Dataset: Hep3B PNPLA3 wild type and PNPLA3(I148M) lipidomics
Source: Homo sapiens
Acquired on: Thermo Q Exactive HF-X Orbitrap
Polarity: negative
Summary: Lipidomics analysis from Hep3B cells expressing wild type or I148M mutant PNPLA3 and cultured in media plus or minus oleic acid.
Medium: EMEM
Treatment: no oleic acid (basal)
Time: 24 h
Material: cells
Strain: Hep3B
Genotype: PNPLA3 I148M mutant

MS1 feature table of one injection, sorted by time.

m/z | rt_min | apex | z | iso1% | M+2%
778.6364 | 14.58 | 8.7e4 | - | - | -
313.2382 | 14.58 | 6.2e4 | - | - | -
1688.2028 | 14.58 | 6.1e4 | - | - | -
890.5932 | 14.60 | 3.5e5 | 1 | 53 | -
1148.7664 | 14.60 | 1.4e5 | 1 | 53 | -
862.6336 | 14.60 | 4.5e4 | - | - | -
688.5887 | 14.62 | 3.2e5 | 1 | 45 | -
818.5891 | 14.62 | 2.3e5 | - | - | -
756.5804 | 14.62 | 1.5e5 | 1 | 57 | -
1036.5694 | 14.62 | 1.2e5 | - | - | -
1030.5525 | 14.62 | 1.0e5 | - | - | -
829.5976 | 14.62 | 6.1e4 | - | - | -
1098.5393 | 14.62 | 5.6e4 | - | - | -
455.4107 | 14.62 | 5.6e4 | - | - | -
1166.5268 | 14.62 | 4.7e4 | - | - | -
914.5877 | 14.62 | 4.2e4 | - | - | -
984.5582 | 14.62 | 3.8e4 | - | - | -
991.6345 | 14.63 | 7.0e4 | 1 | 65 | -
1689.2052 | 14.63 | 5.3e4 | - | - | -
968.5821 | 14.64 | 3.3e5 | - | - | -
947.5897 | 14.64 | 4.9e4 | 1 | 58 | -
733.5591 | 14.66 | 8.0e4 | - | - | -
792.5743 | 14.66 | 5.3e4 | - | - | -
648.4692 | 14.66 | 4.9e4 | - | - | -
800.6117 | 14.66 | 4.7e4 | - | - | -
215.0921 | 14.66 | 4.0e4 | - | - | -
810.5294 | 14.67 | 5.5e4 | - | - | -
530.3097 | 14.67 | 3.8e4 | - | - | -
1452.8918 | 14.69 | 1.1e5 | 1 | 78 | -
764.5589 | 14.69 | 1.1e5 | 1 | 70 | -
708.6151 | 14.69 | 1.0e5 | 1 | 37 | -
1104.5563 | 14.69 | 5.3e4 | - | - | -
1037.5746 | 14.69 | 5.3e4 | - | - | -
776.6015 | 14.69 | 4.0e4 | - | - | -
780.6366 | 14.70 | 5.0e4 | - | - | -
1582.1771 | 14.70 | 4.7e4 | 1 | 87 | -
932.5601 | 14.70 | 4.3e4 | - | - | -
780.5665 | 14.70 | 3.8e4 | - | - | -
862.5583 | 14.72 | 2.9e5 | 1 | 60 | -
852.6570 | 14.72 | 1.5e5 | - | - | -
